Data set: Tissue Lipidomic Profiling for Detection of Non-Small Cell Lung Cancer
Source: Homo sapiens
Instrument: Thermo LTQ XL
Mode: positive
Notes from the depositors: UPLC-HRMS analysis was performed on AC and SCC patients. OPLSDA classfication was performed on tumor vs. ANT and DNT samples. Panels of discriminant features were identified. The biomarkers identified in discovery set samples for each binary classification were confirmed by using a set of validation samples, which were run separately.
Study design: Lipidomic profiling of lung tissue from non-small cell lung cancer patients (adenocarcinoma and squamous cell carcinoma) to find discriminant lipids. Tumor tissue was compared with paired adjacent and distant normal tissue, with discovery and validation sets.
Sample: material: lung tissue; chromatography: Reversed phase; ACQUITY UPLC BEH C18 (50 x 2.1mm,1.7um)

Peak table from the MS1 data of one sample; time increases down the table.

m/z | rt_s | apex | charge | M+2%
680.480 | 252 | 4.6e5 | - | -
753.502 | 255 | 5.3e6 | - | -
708.531 | 255 | 3.4e6 | 1 | -
735.496 | 255 | 1.3e6 | - | -
888.573 | 255 | 1.0e6 | 1 | -
712.525 | 255 | 9.5e5 | 1 | -
812.578 | 255 | 7.5e5 | 1 | -
457.277 | 255 | 4.6e5 | - | -
758.531 | 256 | 2.6e6 | - | -
335.258 | 256 | 2.6e6 | 1 | -
453.324 | 256 | 1.1e6 | - | -
710.474 | 256 | 1.0e6 | - | -
1106.699 | 256 | 6.6e5 | - | -
649.401 | 256 | 5.1e5 | - | -
365.105 | 257 | 4.1e6 | - | -
820.596 | 257 | 3.1e6 | 1 | -
387.289 | 257 | 2.0e6 | 1 | -
171.149 | 257 | 9.1e5 | - | -
269.211 | 257 | 7.3e5 | - | -
696.476 | 257 | 6.3e5 | - | -
244.191 | 257 | 4.8e5 | - | -
572.524 | 257 | 4.6e5 | - | -
363.289 | 258 | 6.0e6 | - | -
102.092 | 258 | 4.0e6 | 1 | -
809.587 | 258 | 2.2e6 | - | -
900.559 | 258 | 2.0e6 | 1 | -
343.295 | 258 | 5.3e5 | - | -
650.534 | 259 | 1.4e6 | - | -
534.485 | 259 | 1.1e6 | - | -
556.510 | 259 | 9.6e5 | - | -
325.273 | 259 | 9.1e5 | - | -
526.483 | 259 | 8.1e5 | - | -
283.263 | 259 | 6.1e5 | - | -
751.568 | 259 | 5.8e5 | - | -
679.447 | 259 | 5.7e5 | - | -
715.536 | 260 | 4.5e6 | - | -
128.124 | 260 | 1.4e6 | - | -
796.516 | 260 | 8.9e5 | - | -
275.258 | 260 | 8.1e5 | - | -
883.531 | 260 | 8.0e5 | 1 | -
750.565 | 260 | 7.4e5 | - | -
366.109 | 260 | 7.2e5 | - | -
751.505 | 260 | 4.5e5 | - | -
843.593 | 263 | 5.0e6 | 1 | 26
512.544 | 263 | 2.8e6 | - | -
736.490 | 263 | 2.0e6 | - | -
566.417 | 263 | 2.0e6 | 1 | -
364.292 | 263 | 1.5e6 | - | -
874.542 | 263 | 1.2e6 | 1 | -
512.442 | 263 | 7.3e5 | - | -
512.828 | 263 | 6.5e5 | - | -
134.071 | 263 | 4.8e5 | - | -
295.227 | 263 | 4.5e5 | - | -
843.656 | 264 | 3.8e6 | 1 | -
722.534 | 264 | 3.5e6 | - | -
653.440 | 264 | 2.2e6 | 1 | -
597.487 | 264 | 1.9e6 | 1 | -
827.660 | 264 | 1.7e6 | 1 | -
843.513 | 264 | 1.5e6 | 1 | -
711.493 | 264 | 1.4e6 | - | -
725.559 | 264 | 1.1e6 | - | -
339.075 | 264 | 1.1e6 | - | -
909.570 | 264 | 1.1e6 | - | -
734.532 | 264 | 7.1e5 | - | -
814.344 | 264 | 5.7e5 | - | -
104.071 | 264 | 5.6e5 | - | -
381.079 | 264 | 5.3e5 | - | -
902.569 | 264 | 5.0e5 | - | -
837.618 | 264 | 4.4e5 | - | -
821.531 | 265 | 5.6e6 | 1 | -
811.603 | 265 | 4.0e6 | - | -
858.482 | 265 | 2.5e6 | 1 | 26
858.585 | 265 | 1.5e6 | - | -
547.472 | 265 | 1.0e6 | - | -
386.352 | 265 | 8.2e5 | - | -
686.555 | 265 | 8.1e5 | - | -
737.578 | 265 | 7.0e5 | - | -
776.516 | 265 | 6.5e5 | - | -
857.515 | 265 | 6.1e5 | - | -
788.578 | 265 | 5.7e5 | - | -
799.531 | 265 | 5.7e5 | - | -
286.237 | 265 | 5.3e5 | - | -
936.582 | 267 | 9.1e5 | 1 | -
935.585 | 267 | 7.9e5 | - | -
285.242 | 267 | 7.9e5 | - | -
537.355 | 268 | 5.9e6 | 1 | -
327.252 | 268 | 5.4e6 | 1 | -
825.646 | 268 | 2.8e6 | - | -
530.441 | 268 | 2.8e6 | 1 | -
558.472 | 268 | 2.3e6 | - | -
870.597 | 268 | 2.1e6 | 1 | -
544.456 | 268 | 2.1e6 | 1 | -
698.499 | 268 | 1.6e6 | 1 | -
782.494 | 268 | 1.2e6 | 1 | -
367.336 | 268 | 1.1e6 | - | -
173.117 | 268 | 7.1e5 | - | -
297.242 | 268 | 5.9e5 | - | -
664.457 | 268 | 5.4e5 | - | -
109.101 | 268 | 4.8e5 | - | -
732.483 | 268 | 4.6e5 | - | -
